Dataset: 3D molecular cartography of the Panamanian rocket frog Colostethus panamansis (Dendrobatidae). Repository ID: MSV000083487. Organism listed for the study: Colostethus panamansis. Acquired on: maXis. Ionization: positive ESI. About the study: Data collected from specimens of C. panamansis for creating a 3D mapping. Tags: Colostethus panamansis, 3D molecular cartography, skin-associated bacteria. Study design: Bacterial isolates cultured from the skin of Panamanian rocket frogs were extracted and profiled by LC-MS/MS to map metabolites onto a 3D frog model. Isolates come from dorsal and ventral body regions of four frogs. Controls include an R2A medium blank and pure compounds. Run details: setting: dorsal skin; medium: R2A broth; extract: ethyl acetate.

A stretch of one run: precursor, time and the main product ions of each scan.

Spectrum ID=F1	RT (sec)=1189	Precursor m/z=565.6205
ProductMz	Height
310.3507	100
282.3150	80
309.3716	15
281.3310	13
327.3724	13
283.3231	12
300.3370	10
299.3405	9
311.3548	9
179.2015	6
333.1050	6
312.3636	5
300.9886	5
359.1945	5
177.1549	5
236.1454	5
266.3071	5
201.1948	5
267.3120	5
331.2121	5
293.9731	5
235.1947	5
353.2457	5
406.2367	5
129.0383	5
280.2510	5
309.1325	5
442.3953	5
269.1747	4
420.2133	4
295.9598	4
136.0764	4
317.1774	4
295.9890	4
477.2806	4
257.1716	4

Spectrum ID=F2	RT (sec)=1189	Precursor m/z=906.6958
ProductMz	Height
603.6104	100
604.6187	44
220.0672	12
605.6213	11
822.6686	10
265.1426	10
188.1162	8
265.2877	7
329.1344	7
605.5699	7
304.1206	7
138.1521	6
290.0695	6
326.1011	6
350.3025	6
287.1839	6
299.1043	6
183.1358	5
192.0982	5
134.0764	5
277.2139	5
164.0290	5
221.0766	5
251.0534	5
460.3377	5
742.6040	5
443.2706	5
413.1874	4
657.4117	4
558.3878	4
306.9762	4
481.3708	4
588.6584	4
662.1745	4
515.5464	4
241.1992	4

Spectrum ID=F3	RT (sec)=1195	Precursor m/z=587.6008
ProductMz	Height
252.1886	100
111.0973	97
103.1338	78
585.2337	76
209.0990	65
501.4771	64
459.4589	63
363.2855	63
165.0146	61
438.1793	61
510.9125	60
322.2808	57
559.1031	57
585.4760	57
206.0738	55
529.4088	54
426.2258	53
140.0805	52
247.0403	52
327.2042	51
544.3423	51
220.1990	49
238.1509	49
496.7617	49
339.0531	48
225.0965	47
297.9886	47
302.8161	46
393.4077	46
132.9980	44
243.9747	43
395.1042	43
230.9700	42
258.1085	42
319.2473	42
289.1729	42

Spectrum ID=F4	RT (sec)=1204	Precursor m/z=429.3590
ProductMz	Height
427.3524	100
158.9825	42
132.9996	27
298.2003	25
283.2814	21
152.1288	19
286.1034	19
371.0943	18
176.0851	18
250.9901	18
197.1056	17
297.1128	17
299.1628	17
120.9833	17
165.0261	17
207.1288	17
181.1428	16
135.0190	16
172.0521	16
225.0471	16
297.0736	16
247.1670	15
143.0950	15
327.2728	15
309.1704	15
249.1789	15
328.1169	14
292.0172	14
238.1373	14
96.9308	14
305.2588	14
216.9361	14
133.1125	13
254.2744	13
157.0833	13
172.1239	13

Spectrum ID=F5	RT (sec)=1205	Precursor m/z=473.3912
ProductMz	Height
471.3741	100
471.3047	18
197.1183	12
200.9720	12
267.1165	12
380.1099	12
224.0299	11
256.7412	11
226.9798	11
245.0256	11
337.2759	10
219.0506	10
155.1243	10
201.0016	10
373.3010	10
149.1484	10
193.0030	10
244.2031	10
415.3775	10
430.3145	10
236.1570	10
436.9752	9
137.0751	9
427.2847	9
347.1491	9

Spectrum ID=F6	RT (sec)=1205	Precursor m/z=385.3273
ProductMz	Height
133.0023	100
383.3240	95
131.0221	59
159.0543	48
165.0116	44
135.0232	41
101.0868	41
175.0499	41
276.0147	41
237.1357	39
261.0053	38
295.1834	37
179.0816	36
249.0574	36
135.1352	35
271.2198	34
359.0286	34
161.0317	33
267.2042	33
317.2556	33
281.2080	32
294.0779	31
256.1427	30
189.0725	30
229.0954	29
383.4623	29
369.2998	29

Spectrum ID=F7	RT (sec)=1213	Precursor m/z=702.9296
ProductMz	Height
226.9730	100
158.9797	19
362.9609	13
294.9666	9
563.5518	7
430.9594	5
227.9743	4

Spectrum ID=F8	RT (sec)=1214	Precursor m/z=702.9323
ProductMz	Height
226.9735	100
158.9776	29
362.9587	13
227.9743	5

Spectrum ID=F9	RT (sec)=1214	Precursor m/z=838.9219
ProductMz	Height
226.9720	100
362.9601	30
430.9553	30
158.9778	15
498.9479	9
294.9643	7
227.9743	4

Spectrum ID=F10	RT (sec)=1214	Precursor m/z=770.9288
ProductMz	Height
226.9732	100
362.9634	25
430.9561	12
158.9771	11
294.9669	7

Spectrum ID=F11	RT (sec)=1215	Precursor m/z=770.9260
ProductMz	Height
226.9733	100
362.9616	18
158.9794	15
430.9545	15
294.9677	11
227.9774	4

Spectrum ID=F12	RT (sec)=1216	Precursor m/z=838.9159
ProductMz	Height
226.9731	100
362.9608	37
430.9526	30
294.9662	12
158.9780	11
498.9530	11
566.9433	8
227.9773	4

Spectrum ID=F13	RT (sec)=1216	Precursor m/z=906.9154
ProductMz	Height
226.9731	100
362.9619	51
430.9558	44
294.9659	19
158.9802	17
498.9478	13
566.9515	7
499.9557	5
363.9614	4
227.9739	4

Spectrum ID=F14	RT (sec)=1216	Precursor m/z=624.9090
ProductMz	Height
622.0836	100
623.0852	21
226.9724	15
216.9399	14
540.0529	13
478.0337	10
158.9790	6
558.0693	5
416.0094	4

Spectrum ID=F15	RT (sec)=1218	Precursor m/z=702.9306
ProductMz	Height
226.9726	100
158.9778	28
362.9604	17
430.9536	5
294.9637	4

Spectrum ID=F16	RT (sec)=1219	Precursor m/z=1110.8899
ProductMz	Height
226.9731	100
430.9548	92
498.9503	40
634.9288	36
566.9408	35
362.9619	32
702.9293	27
770.9167	17
906.9146	14
158.9781	14
838.9208	13
431.9588	8
635.9399	8
363.9632	8
294.9688	6
567.9365	6
227.9754	6
488.9103	6
566.8911	6
610.9786	5
437.1894	5
159.0032	5
499.9592	5
772.0651	4
216.9444	4
703.9216	4
776.8525	4
252.9846	4
789.6146	4

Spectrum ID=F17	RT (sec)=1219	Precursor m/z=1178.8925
ProductMz	Height
430.9562	100
226.9724	97
566.9430	88
362.9564	70
498.9516	60
702.9271	47
838.9111	38
770.9240	37
634.9301	34
906.9011	21
158.9778	20
431.9668	14
294.9686	12
370.1657	10
840.9314	10
567.9412	10
704.9296	9
378.9329	9
632.9952	9
352.9299	8
772.9135	8
387.0434	8
201.9959	7
364.9776	7
635.9446	7
1046.7269	7
390.2448	7
842.9850	7
816.0359	6
788.5945	6
165.0072	6
867.1896	6
791.0870	6
242.9467	6
436.9044	6
568.1375	6

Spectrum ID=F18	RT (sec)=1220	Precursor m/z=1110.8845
ProductMz	Height
430.9542	100
226.9734	71
362.9594	60
702.9233	36
566.9387	25
498.9498	25
634.9387	22
770.9266	18
838.9163	15
352.9315	11
513.2623	9
431.9775	7
294.9713	7
200.9718	7
567.9296	6
703.9238	6
158.9767	6
436.9011	6
770.7791	5
268.9876	5
488.9217	5
273.2065	4
363.9650	4
901.8965	4
251.1235	4
550.1164	4

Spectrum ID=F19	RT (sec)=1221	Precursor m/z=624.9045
ProductMz	Height
622.0862	100
623.0904	23
540.0558	14
226.9728	13
216.9425	6
478.0357	4

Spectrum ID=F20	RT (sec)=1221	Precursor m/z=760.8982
ProductMz	Height
226.9725	100
352.9324	32
216.9416	29
158.9783	19
430.9527	14
362.9634	13
336.9524	12
420.9245	12
218.9410	11
354.9381	11
294.9644	9
132.9985	8
422.9326	6
216.1256	5
268.9928	5
488.9343	5
405.9552	5
157.1391	5
284.9383	5
506.3253	5
283.0130	4

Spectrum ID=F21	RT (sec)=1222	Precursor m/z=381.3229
ProductMz	Height
381.3210	100
291.1967	58
336.2596	46
234.1327	30
236.1530	15
225.1807	15
178.1004	14
126.1025	13
337.2572	13
157.1447	12
235.1705	12
279.1922	11
263.1580	11
112.0846	9
322.2430	8
180.1180	8
261.1898	7
263.2055	6
293.2156	6
292.1930	6
224.1846	5
176.0833	5
207.1355	5
166.0977	5
337.2895	5
320.2179	5
121.0727	4
336.3106	4
210.1199	4
237.1511	4
190.1427	4
264.1592	4
132.0952	4
283.2408	4
292.2238	4
323.2582	3

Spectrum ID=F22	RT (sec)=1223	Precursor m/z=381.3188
ProductMz	Height
381.3212	100
336.2589	67
291.1988	41
126.1026	22
234.1348	22
279.1947	13
337.2630	12
225.1796	11
180.1148	11
320.2231	9
235.1693	9
206.1288	9
292.2056	8
150.0758	6
265.1808	5
112.0857	5
322.2456	5
263.2021	5
161.1264	5
321.2322	5
305.2975	5
265.2091	4
114.0904	4
235.1431	4
183.1457	4
243.0078	4
236.1479	4
336.3566	4
166.0958	4
131.1258	4
209.1160	4
149.0713	4
157.1500	4
193.1547	4
108.0841	4
223.0861	4

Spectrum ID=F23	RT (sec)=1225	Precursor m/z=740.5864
ProductMz	Height
164.0227	100
577.5728	72
599.5577	63
120.9766	56
740.5875	51
578.5772	40
698.5500	25
697.5293	23
200.9694	23
226.9756	21
603.5911	20
140.0798	19
216.9440	13
182.0353	12
336.9552	12
352.9283	12
699.5262	11
600.5587	11
242.9491	10
404.9434	9
271.0059	9
597.5439	8
208.0710	8
617.5746	8
95.0946	8
239.2593	8
441.2814	8
601.5793	7
401.0390	7
329.1942	7
579.5891	7
434.2863	7
480.9000	7
109.1144	6
230.9553	6
339.3184	6

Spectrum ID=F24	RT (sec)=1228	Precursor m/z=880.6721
ProductMz	Height
577.5721	100
575.5591	39
578.5782	36
576.5632	31
226.9734	21
880.6757	19
579.5785	15
304.1137	12
797.6318	11
844.6500	11
140.0771	10
878.6523	8
237.2452	7
610.9711	7
796.6274	7
216.9367	7
748.5631	7
188.1110	7
200.9633	6
163.1342	6
877.1333	6
220.0542	6
242.9557	6
284.2435	6
268.9836	6
286.0954	6
530.9653	5
540.9399	5
795.9568	5
430.9466	5
268.0820	5
520.9072	5
746.0720	5
158.9770	5
563.5747	5
250.0856	5

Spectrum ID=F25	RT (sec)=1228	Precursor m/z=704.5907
ProductMz	Height
563.5571	100
226.9741	36
564.5591	33
565.5600	15
325.3013	14
140.0764	9
294.3044	8
251.2538	6
563.6255	5
239.2563	5
123.1279	5
313.3065	5
107.0883	5
113.1113	4
309.1335	4
575.4075	4
149.1500	4
597.0708	4

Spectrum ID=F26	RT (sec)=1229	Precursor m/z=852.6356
ProductMz	Height
549.5405	100
550.5417	58
220.0534	11
140.0798	8
551.5654	7
188.1040	7
852.6276	7
237.2507	6
239.2542	6
158.9818	6
123.1339	6
719.9584	6
849.0801	6
135.1513	5
148.9645	5
226.9788	5
631.7253	5
303.0097	5
421.1643	5
481.1955	5
625.3881	5
149.1453	5
622.3713	5
304.1048	5
816.6517	5
182.0755	5
287.0928	5
290.9267	5
445.9980	5
609.3362	5
153.1793	4
174.9703	4
315.2227	4
351.1990	4
436.1117	4
553.1454	4

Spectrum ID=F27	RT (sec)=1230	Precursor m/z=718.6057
ProductMz	Height
577.5726	100
578.5772	36
579.5769	11
575.5577	10
576.5623	7
339.3217	7
265.2741	5
308.3235	4

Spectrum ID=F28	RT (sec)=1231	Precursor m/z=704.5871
ProductMz	Height
563.5572	100
564.5651	38
565.5698	23
240.2616	8
294.3000	7
149.1449	7
135.1242	7
282.3036	6
325.3068	6
393.7302	6
123.1282	5
298.1647	5
352.1795	5
229.1784	5
354.1060	5
263.1592	5
121.1136	5
467.0631	5
517.7958	5
395.1903	4
292.0048	4
611.9597	4
622.2074	4
175.0500	4
451.0627	4
251.2616	4
167.1535	4
642.0735	4
590.2349	4
598.2352	4
467.0174	4

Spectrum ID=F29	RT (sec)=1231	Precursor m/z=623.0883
ProductMz	Height
623.0895	100
540.0568	98
478.0339	35
558.0667	29
456.0311	22
476.0388	21
394.0082	19
541.0547	14
414.0156	14
416.0113	11
331.9835	11
329.9860	8
289.9678	7
395.9990	7
269.9590	6
353.9946	6
290.9560	6
373.9982	6
333.9817	6
351.9950	6
291.9665	5
352.9816	4
287.9758	4
477.0424	4
247.9563	4
392.0170	4
274.9547	4

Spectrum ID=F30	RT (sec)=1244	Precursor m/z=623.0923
ProductMz	Height
623.0897	100
540.0568	89
478.0337	35
558.0682	29
394.0076	23
476.0367	18
456.0287	17
416.0085	14
331.9873	13
414.0155	12
541.0594	11
351.9943	9
289.9710	7
290.9540	6
396.0050	5
559.0717	5
287.9756	5
479.0375	5
458.0255	5
333.9794	5
374.0000	5
309.9793	4
329.9889	4
291.9668	4
126.0009	4
392.0179	4
269.9648	4
311.9789	4
349.9970	4
